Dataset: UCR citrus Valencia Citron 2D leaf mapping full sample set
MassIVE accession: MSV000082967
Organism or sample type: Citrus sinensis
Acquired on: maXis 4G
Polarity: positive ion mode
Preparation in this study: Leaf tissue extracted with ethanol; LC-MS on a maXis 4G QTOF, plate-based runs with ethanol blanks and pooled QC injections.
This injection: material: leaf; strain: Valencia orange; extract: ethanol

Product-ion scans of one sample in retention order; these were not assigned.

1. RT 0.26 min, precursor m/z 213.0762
84.959: 17
125.988: 14
160.976: 8
167.015: 8
171.001: 9
171.994: 7
185.024: 8
188.070: 6
191.031: 10
195.060: 6
196.050: 17
197.045: 12
213.075: 100

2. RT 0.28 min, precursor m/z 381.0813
116.071: 2
191.014: 1
193.066: 1
201.008: 1
214.076: 1
219.023: 1
241.995: 1
274.072: 1
276.067: 1
287.072: 1
289.060: 1
297.786: 1
337.077: 1
379.009: 1
379.130: 1
381.081: 100

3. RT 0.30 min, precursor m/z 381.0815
116.074: 7
117.051: 4
134.022: 3
135.995: 3
147.024: 2
150.078: 2
176.077: 7
182.058: 2
187.109: 1
193.043: 2
205.015: 3
248.973: 2
266.165: 3
286.147: 2
296.083: 4
338.131: 2
350.338: 2
362.093: 2
363.117: 1
381.082: 100

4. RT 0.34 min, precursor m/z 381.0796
85.027: 8
116.071: 15
127.036: 16
131.011: 13
140.026: 16
149.967: 8
184.958: 10
185.943: 6
235.013: 11
247.058: 8
273.115: 10
276.160: 10
300.965: 10
306.030: 13
321.014: 9
328.940: 14
335.158: 13
335.973: 9
337.079: 10
341.966: 10
381.077: 100

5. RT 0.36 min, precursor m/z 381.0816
157.965: 7
160.952: 9
171.988: 10
185.064: 10
186.913: 9
190.965: 11
202.067: 11
219.997: 14
221.140: 10
228.054: 11
231.085: 7
233.033: 13
250.964: 6
251.030: 10
253.023: 14
265.061: 10
274.972: 6
300.946: 12
304.988: 11
315.156: 23
339.888: 9
362.028: 9
381.081: 100

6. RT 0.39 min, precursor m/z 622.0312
175.001: 6
177.053: 6
182.975: 5
202.993: 6
209.917: 6
244.964: 7
245.940: 5
246.925: 10
247.951: 6
248.994: 5
253.956: 5
268.928: 4
269.004: 5
269.943: 9
275.988: 7
309.012: 4
311.944: 5
332.946: 5
373.972: 5
393.974: 8
396.011: 6
427.993: 5
449.532: 5
476.003: 5
476.986: 6
477.990: 13
540.002: 13
622.032: 100

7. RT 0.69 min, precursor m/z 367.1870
148.061: 4
156.073: 4
160.074: 17
173.012: 3
177.969: 6
230.081: 3
235.028: 2
247.057: 3
267.005: 3
271.079: 4
274.922: 4
302.902: 4
307.022: 3
320.024: 3
322.127: 7
322.148: 6
330.990: 4
331.974: 5
337.969: 3
339.227: 3
340.218: 3
345.160: 3
347.050: 3
351.862: 3
365.106: 4
365.150: 3
365.294: 3
367.189: 100

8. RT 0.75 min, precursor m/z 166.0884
82.021: 6
84.961: 11
100.971: 8
103.046: 10
113.981: 7
120.064: 15
120.081: 100
121.084: 13
122.164: 4
125.985: 10
131.953: 5
143.012: 17
143.053: 6
149.061: 6
149.087: 7
152.015: 7
154.001: 6
157.009: 6
159.014: 6
162.008: 6
166.088: 91

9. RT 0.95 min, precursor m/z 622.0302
180.879: 5
185.939: 5
229.926: 6
233.023: 4
238.975: 6
243.939: 6
247.932: 8
266.935: 5
269.959: 4
285.935: 7
286.835: 5
290.928: 4
292.875: 4
293.883: 5
299.130: 5
310.018: 6
331.953: 4
393.967: 6
396.952: 5
403.344: 8
412.052: 5
431.968: 4
475.997: 4
521.884: 6
540.006: 12
558.028: 4
580.387: 5
622.032: 100

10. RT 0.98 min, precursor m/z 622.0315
174.004: 6
186.966: 4
188.013: 4
236.997: 4
247.915: 4
248.920: 3
264.932: 3
266.020: 5
285.947: 3
289.944: 5
291.895: 3
292.924: 5
304.914: 4
342.933: 4
351.937: 4
370.828: 3
385.054: 5
393.967: 12
415.930: 5
455.989: 6
457.986: 4
477.986: 4
480.069: 4
520.774: 3
540.005: 12
558.020: 6
602.036: 4
622.032: 100

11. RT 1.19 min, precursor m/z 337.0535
139.071: 7
155.995: 9
188.968: 4
258.887: 4
291.047: 6
294.929: 7
297.083: 7
312.966: 6
321.142: 7
337.053: 100

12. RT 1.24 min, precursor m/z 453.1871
90.974: 2
91.055: 2
132.961: 2
157.995: 2
160.079: 12
165.057: 2
176.073: 2
205.136: 3
231.096: 2
249.167: 3
250.141: 2
258.964: 2
268.099: 2
285.087: 2
288.983: 2
291.035: 2
354.006: 2
377.461: 2
392.132: 2
392.997: 2
400.151: 2
412.847: 2
413.801: 3
417.030: 3
423.238: 3
435.054: 2
451.175: 6
453.187: 100

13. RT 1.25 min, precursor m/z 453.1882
105.034: 2
109.029: 2
119.032: 2
127.038: 3
131.962: 3
147.044: 5
149.066: 2
160.076: 8
171.055: 2
177.016: 3
187.088: 3
202.089: 11
203.122: 3
205.131: 5
206.135: 3
239.018: 2
248.077: 2
350.307: 3
376.998: 2
390.238: 2
408.125: 2
409.206: 2
409.880: 2
410.973: 2
418.991: 3
434.155: 2
451.087: 1
453.187: 100

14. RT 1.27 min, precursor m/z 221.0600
105.035: 7
108.079: 7
120.078: 10
141.959: 6
166.097: 11
170.070: 8
185.080: 28
186.089: 35
197.961: 6
205.071: 6
221.061: 100

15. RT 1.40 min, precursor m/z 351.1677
117.077: 11
124.077: 8
145.029: 43
146.024: 7
149.060: 7
158.096: 8
175.118: 41
176.128: 10
177.056: 75
178.056: 9
201.102: 9
218.084: 5
235.102: 9
241.139: 8
245.074: 6
275.094: 7
293.880: 5
307.180: 5
309.018: 15
323.225: 7
343.992: 11
349.159: 9
351.169: 100

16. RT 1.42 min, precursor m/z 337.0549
90.945: 3
103.041: 2
109.017: 2
136.078: 3
147.044: 2
148.051: 3
151.078: 2
171.044: 2
175.117: 2
182.083: 3
206.005: 3
233.023: 2
246.956: 2
247.956: 3
253.001: 4
261.082: 3
264.138: 2
271.107: 2
276.957: 3
292.076: 2
294.016: 2
297.015: 2
319.025: 3
319.054: 3
320.188: 2
326.369: 2
329.652: 2
337.054: 100

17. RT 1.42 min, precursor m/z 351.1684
105.032: 14
112.091: 12
134.037: 35
145.031: 30
158.093: 12
175.117: 62
177.056: 100
178.062: 11
189.040: 9
195.020: 10
213.087: 12
217.048: 22
232.760: 6
267.000: 8

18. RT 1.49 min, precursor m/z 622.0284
165.948: 4
177.055: 23
186.967: 7
204.979: 5
226.927: 4
226.967: 5
228.843: 4
242.922: 4
248.924: 12
250.954: 7
251.981: 6
266.144: 15
269.996: 5
274.937: 6
290.943: 6
292.926: 5
310.935: 4
311.960: 6
329.955: 5
331.957: 5
349.973: 5
375.016: 4
417.071: 5
540.007: 13
541.217: 5
588.014: 5
601.971: 5
622.029: 100

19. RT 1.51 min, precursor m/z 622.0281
145.025: 7
177.055: 27
182.962: 7
219.940: 6
245.940: 16
246.921: 7
246.986: 10
258.988: 6
265.153: 7
269.940: 8
291.938: 12
292.926: 8
334.940: 7
362.980: 7
367.012: 7
398.970: 8
410.066: 8
413.974: 7
414.953: 7
415.196: 6
434.992: 8
477.981: 7
538.065: 6
540.004: 15
541.030: 7
577.174: 7
580.957: 7
622.026: 100

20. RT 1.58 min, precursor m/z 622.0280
134.034: 4
147.035: 3
166.923: 4
185.959: 5
205.006: 5
220.976: 4
222.968: 4
233.013: 5
243.939: 5
254.095: 3
267.949: 4
270.920: 4
289.945: 4
329.966: 5
331.954: 4
340.943: 4
350.979: 6
352.950: 4
353.951: 4
395.096: 4
409.073: 12
415.029: 4
477.987: 10
505.104: 4
539.984: 7
558.017: 3
618.569: 4
622.031: 100

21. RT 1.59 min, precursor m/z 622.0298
126.975: 7
147.031: 5
150.031: 6
153.059: 7
177.047: 9
245.932: 5
247.940: 14
250.890: 9
254.928: 6
267.946: 8
269.937: 9
291.927: 6
292.947: 7
309.130: 8
309.948: 11
311.958: 7
349.972: 8
352.955: 7
395.165: 8
409.083: 6
410.101: 7
414.968: 9
449.963: 7
477.991: 10
539.739: 6
540.003: 9
541.024: 6
622.030: 100

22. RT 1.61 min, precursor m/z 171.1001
83.086: 3
98.998: 4
105.035: 12
109.962: 2
125.986: 3
129.977: 3
132.955: 2
133.086: 4
140.951: 3
148.985: 3
153.962: 3
158.016: 4
158.972: 2
158.997: 3
160.993: 3
171.100: 100

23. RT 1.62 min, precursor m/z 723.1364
145.030: 9
177.052: 13
178.058: 10
199.041: 8
215.014: 20
233.023: 27
283.035: 5
310.028: 6
318.029: 8
324.106: 6
330.984: 6
333.079: 6
334.045: 9
337.061: 12
338.943: 9
351.102: 11
356.923: 10
391.052: 7
406.167: 6
407.231: 8
409.025: 14
409.076: 100
410.044: 5
410.079: 7
423.010: 7
429.047: 5
501.973: 6
617.077: 7

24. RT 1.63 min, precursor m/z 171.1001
88.048: 4
93.068: 3
105.034: 11
106.039: 8
111.079: 4
113.099: 3
124.989: 2
128.987: 2
131.934: 6
133.037: 3
142.970: 2
146.977: 4
147.039: 4
148.972: 3
149.951: 2
150.013: 3
152.993: 5
158.998: 9
159.966: 3
161.061: 3
171.100: 100

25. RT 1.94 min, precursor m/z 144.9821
91.985: 7
103.956: 15
121.966: 100
122.968: 5
123.944: 6
123.966: 5
125.967: 3
125.983: 5
131.962: 43
132.175: 5
133.955: 6
144.981: 90

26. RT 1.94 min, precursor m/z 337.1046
91.054: 8
139.112: 13
151.094: 7
158.995: 7
165.056: 6
172.977: 10
174.975: 10
175.048: 6
177.053: 10
179.018: 7
183.115: 8
191.144: 10
197.011: 7
201.001: 8
207.058: 10
226.114: 11
234.124: 8
242.096: 7
243.139: 10
248.983: 8
282.125: 7
286.101: 6
291.013: 7
296.883: 9
313.895: 6
317.132: 13
331.923: 10
337.102: 100

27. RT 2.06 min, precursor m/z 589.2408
147.046: 7
148.040: 10
175.041: 18
176.071: 10
207.065: 26
221.129: 6
285.064: 7
295.081: 5
337.096: 4
347.079: 5
355.081: 4
359.066: 4
383.063: 4
393.031: 5
424.977: 8
433.964: 7
446.998: 4
471.110: 5
475.992: 5
477.834: 5
480.530: 7
518.159: 5
521.882: 4
531.661: 5
560.974: 7
576.245: 6
587.305: 6
589.240: 100

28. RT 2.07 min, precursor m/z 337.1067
85.028: 5
141.013: 5
143.000: 5
147.031: 5
153.061: 5
163.073: 4
177.058: 11
177.097: 5
178.061: 9
198.974: 8
212.102: 5
217.164: 4
242.956: 5
270.894: 6
277.089: 6
281.080: 6
285.116: 4
287.049: 4
290.122: 4
308.912: 5
309.123: 8
318.232: 4
337.105: 100

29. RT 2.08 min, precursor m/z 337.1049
84.077: 5
105.037: 7
158.023: 7
163.039: 10
172.979: 7
175.091: 11
207.099: 6
207.121: 10
221.201: 7
231.040: 11
236.967: 9
249.074: 11
249.159: 6
272.991: 7
284.993: 6
287.084: 10
295.092: 7
300.039: 8
319.135: 7
334.271: 4
335.112: 4
337.107: 100

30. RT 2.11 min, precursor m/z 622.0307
133.029: 7
164.986: 5
177.058: 5
212.912: 6
228.919: 6
232.919: 5
232.992: 6
247.918: 6
254.986: 5
269.960: 5
280.119: 6
283.058: 5
285.045: 8
285.951: 6
289.944: 8
309.004: 5
310.997: 5
351.881: 7
377.098: 7
378.934: 8
393.966: 5
455.988: 11
540.011: 11
551.612: 7
598.969: 8
601.161: 6
619.754: 5
622.030: 100

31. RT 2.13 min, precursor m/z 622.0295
117.038: 10
163.038: 16
177.049: 9
187.952: 8
201.005: 9
205.920: 8
206.023: 8
212.914: 8
227.926: 8
230.086: 8
248.976: 10
249.750: 8
259.895: 9
262.039: 9
272.939: 8
325.073: 9
347.972: 8
350.102: 12
352.061: 9
363.081: 9
371.982: 9
391.992: 7
436.990: 8
463.125: 12
477.982: 8
531.168: 11
540.007: 10
622.032: 100

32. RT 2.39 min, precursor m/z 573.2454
147.045: 1
160.075: 3
167.071: 2
175.039: 2
177.058: 2
191.069: 1
205.133: 3
207.067: 8
208.078: 1
209.084: 1
327.088: 1
339.146: 1
366.141: 3
369.122: 1
409.187: 1
439.099: 1
449.101: 2
450.114: 1
455.062: 1
467.942: 1
486.054: 1
502.582: 1
510.106: 1
513.698: 1
557.118: 1
570.320: 3
571.225: 1
573.245: 100

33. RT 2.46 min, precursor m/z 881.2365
174.053: 13
177.056: 12
179.038: 10
195.028: 9
278.949: 9
303.088: 9
304.095: 10
351.014: 10
369.076: 11
377.123: 33
383.162: 15
421.117: 10
483.110: 16
529.137: 42
552.144: 17
573.126: 35
593.132: 12
633.141: 15
633.188: 36
634.177: 20
635.204: 12
635.231: 14
690.307: 10
724.657: 13
735.185: 19
837.239: 20
878.732: 14
881.240: 100

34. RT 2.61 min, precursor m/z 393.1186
178.008: 8
276.030: 7
279.151: 7
281.916: 8
289.111: 11
293.048: 15
297.192: 7
307.113: 8
317.003: 9
334.970: 11
348.968: 5
349.120: 16
353.023: 5
366.091: 7
371.013: 4
373.184: 8
393.118: 100

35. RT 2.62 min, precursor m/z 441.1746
109.034: 8
127.039: 12
176.072: 7
227.040: 11
234.028: 10
284.129: 8
291.810: 7
308.888: 7
355.165: 9
379.171: 8
380.103: 10
388.031: 10
395.088: 11
397.189: 25
398.192: 7
399.173: 4
403.009: 6
409.085: 8
423.173: 5
441.178: 100

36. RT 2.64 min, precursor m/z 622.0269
112.082: 6
151.094: 6
177.052: 5
187.074: 6
208.109: 5
209.073: 6
228.905: 6
243.944: 5
245.943: 9
246.919: 6
254.933: 5
259.113: 5
317.074: 11
351.965: 7
405.958: 6
416.954: 5
433.969: 4
453.856: 9
469.145: 6
477.991: 9
492.052: 6
540.017: 11
564.600: 5
604.927: 5
606.227: 5
614.490: 6
619.309: 5
622.031: 100

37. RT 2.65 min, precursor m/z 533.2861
99.002: 11
145.121: 12
146.065: 21
149.060: 8
149.098: 9
157.972: 11
161.079: 11
175.036: 13
177.056: 16
208.069: 9
263.034: 11
271.059: 12
304.023: 10
335.061: 11
373.083: 10
415.159: 10
431.984: 9
447.005: 10
455.514: 5
506.913: 6
529.206: 9
531.321: 11
533.285: 100

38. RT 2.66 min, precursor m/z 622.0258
129.056: 3
177.055: 3
201.013: 5
206.972: 5
207.069: 3
217.049: 2
225.972: 3
228.129: 3
245.047: 4
265.945: 4
270.935: 3
274.044: 5
287.949: 4
288.991: 3
302.043: 13
317.066: 100
318.068: 10
333.935: 2
393.975: 7
409.025: 3
415.030: 2
465.566: 3
475.985: 4
477.991: 8
539.965: 3
602.038: 4
620.387: 4
622.028: 40

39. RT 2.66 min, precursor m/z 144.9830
84.956: 6
85.039: 11
105.069: 5
119.049: 14
121.885: 7
121.967: 100
122.053: 10
122.144: 6
122.971: 9
123.982: 8
131.960: 40
133.960: 13
144.981: 75

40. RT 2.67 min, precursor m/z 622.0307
85.033: 12
147.067: 4
159.002: 3
203.009: 3
207.961: 3
228.912: 5
229.063: 6
238.956: 3
256.131: 4
265.947: 3
267.942: 4
287.089: 4
289.945: 5
302.042: 8
308.972: 3
311.952: 3
317.016: 4
317.069: 100
318.069: 12
391.033: 3
394.924: 3
413.973: 3
479.119: 13
525.077: 3
539.999: 5
541.017: 3
558.011: 7
622.030: 50

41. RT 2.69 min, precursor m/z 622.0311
85.032: 5
129.058: 7
158.973: 6
164.958: 5
169.010: 5
177.059: 6
203.034: 5
212.919: 6
227.913: 6
229.123: 8
246.924: 6
248.993: 6
291.939: 5
302.047: 11
303.041: 6
311.941: 5
317.069: 55
318.073: 8
334.931: 6
343.945: 6
355.118: 6
391.952: 6
395.965: 5
411.101: 7
540.016: 14
558.023: 5
584.585: 5
622.033: 100

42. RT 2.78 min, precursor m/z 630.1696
85.027: 8
129.056: 13
147.066: 4
153.018: 32
154.024: 6
177.053: 12
215.008: 4
253.049: 4
303.086: 100
304.087: 20
305.091: 4
325.076: 8
331.101: 8
341.033: 10
345.105: 4
359.046: 8
377.059: 11
395.074: 5
401.077: 4
413.124: 7
419.079: 4
449.148: 14
465.142: 8
476.116: 42
477.118: 6
503.092: 6
521.103: 4
630.168: 31

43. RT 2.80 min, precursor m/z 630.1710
85.028: 6
129.056: 10
145.028: 6
147.077: 4
153.020: 19
158.997: 3
171.030: 4
177.059: 6
195.029: 4
303.087: 100
304.090: 11
331.098: 4
341.029: 6
345.101: 6
359.045: 14
377.055: 15
378.060: 4
395.064: 5
401.089: 5
413.120: 5
419.066: 3
449.147: 7
465.142: 9
476.120: 29
477.106: 3
483.107: 5
521.091: 6
630.174: 21

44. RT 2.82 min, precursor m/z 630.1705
145.026: 8
153.017: 22
258.054: 7
279.086: 9
301.063: 18
303.088: 100
304.091: 20
321.159: 7
327.177: 12
331.100: 14
333.109: 8
343.027: 7
359.043: 11
377.069: 13
378.052: 8
385.164: 8
465.140: 11
466.122: 11
473.047: 11
476.121: 27
483.103: 15
485.099: 17
503.088: 16
528.589: 13
567.651: 10
574.228: 7
609.185: 7
611.186: 10

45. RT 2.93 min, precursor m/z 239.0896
95.086: 8
123.039: 9
124.981: 7
125.069: 10
132.976: 8
139.076: 9
140.999: 17
143.915: 8
151.044: 8
163.073: 9
175.033: 11
175.060: 12
177.007: 8
177.056: 23
180.075: 10
182.964: 7
197.987: 8
198.004: 9
198.990: 7
199.008: 10
207.066: 9
209.156: 9
213.040: 11
213.924: 9
218.030: 9
218.221: 12
222.043: 10
239.091: 100

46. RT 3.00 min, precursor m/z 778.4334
130.063: 11
172.098: 10
173.098: 9
192.112: 9
198.971: 13
219.016: 9
223.074: 11
227.138: 13
242.113: 11
256.984: 18
270.092: 11
318.041: 8
343.065: 14
347.118: 13
351.147: 11
362.963: 9
436.522: 10
545.771: 8
582.352: 9
596.027: 11
645.107: 10
693.979: 16
737.884: 11
750.455: 10
751.390: 9
761.385: 9
764.416: 10
778.435: 100

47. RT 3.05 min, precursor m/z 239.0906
95.089: 18
109.025: 12
134.995: 11
135.116: 10
141.955: 14
145.017: 10
145.102: 11
147.116: 9
149.132: 9
157.948: 10
163.039: 8
167.968: 9
177.057: 22
179.104: 11
186.980: 13
191.019: 10
193.073: 9
197.064: 15
199.007: 8
202.084: 9
205.952: 11
210.020: 11
215.991: 10
216.969: 12
219.022: 9
221.028: 10
237.106: 12
239.089: 100

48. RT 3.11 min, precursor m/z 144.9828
75.028: 6
91.056: 3
102.939: 6
121.967: 100
123.970: 5
131.942: 3
131.962: 26
133.961: 6
144.984: 55

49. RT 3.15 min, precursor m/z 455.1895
93.069: 4
149.094: 9
163.037: 5
179.056: 7
201.162: 7
208.140: 7
230.951: 7
234.994: 4
237.015: 6
246.990: 5
249.111: 9
278.031: 13
309.137: 5
317.067: 4
351.115: 6
353.146: 7
369.155: 53
370.153: 4
412.907: 7
438.535: 7
445.035: 5
445.194: 11
453.259: 6
455.189: 100

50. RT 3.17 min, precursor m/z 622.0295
179.042: 6
200.159: 3
210.969: 5
214.122: 5
227.924: 4
230.964: 4
243.952: 6
248.000: 3
248.916: 5
263.047: 3
267.931: 5
269.938: 5
287.947: 5
317.070: 9
317.102: 13
317.163: 4
350.993: 5
457.008: 4
479.175: 6
502.519: 4
522.512: 4
532.056: 4
548.431: 5
558.008: 4
561.501: 4
583.304: 4
585.056: 4
622.032: 100

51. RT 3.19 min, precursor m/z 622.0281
109.104: 6
137.134: 6
145.034: 7
225.930: 6
237.013: 7
244.935: 15
246.907: 6
270.914: 10
292.895: 6
298.009: 6
309.948: 7
327.184: 8
331.943: 6
334.098: 9
353.959: 6
377.067: 7
392.927: 6
394.040: 6
409.069: 7
450.518: 6
456.983: 6
504.899: 9
540.002: 12
558.014: 6
601.298: 6
620.248: 11
620.315: 11
622.032: 100
